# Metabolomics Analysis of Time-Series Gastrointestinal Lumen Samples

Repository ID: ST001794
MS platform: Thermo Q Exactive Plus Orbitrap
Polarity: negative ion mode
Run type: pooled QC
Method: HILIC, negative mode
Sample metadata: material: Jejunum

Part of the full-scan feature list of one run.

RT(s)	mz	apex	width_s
540	476.181	9.5e4	6
540	89.023	6.5e5	5
540	355.087	5.3e5	4
540	147.028	5.1e5	10
540	473.161	4.6e5	7
540	71.012	2.3e5	2
540	449.169	1.8e5	7
540	318.129	1.6e5	4
540	431.139	1.4e5	9
540	405.106	1.3e5	9
540	307.066	1.3e5	3
540	431.103	8.7e4	8
541	100.932	3.5e5	15
541	246.108	1.5e5	3
541	115.919	1.2e5	27
541	401.166	1.1e5	4
541	125.023	1.0e5	5
541	113.023	3.3e5	3
541	132.866	2.5e5	5
541	695.202	1.2e5	10
541	553.272	9.5e4	3
541	569.229	9.1e4	5
542	296.069	1.6e5	34
542	75.007	1.2e5	15
542	487.177	1.2e5	9
542	386.982	1.1e5	7
542	409.095	1.3e5	11
542	89.023	6.2e5	2
543	269.087	1.2e5	3
543	508.203	1.2e5	3
544	447.134	6.6e5	7
544	149.044	4.8e5	12
544	426.124	3.7e5	7
544	71.012	3.5e5	4
544	221.065	3.4e5	8
544	281.087	3.1e5	8
544	119.033	2.8e5	3
544	446.150	2.4e5	7
544	133.049	2.3e5	24
544	333.140	2.2e5	3
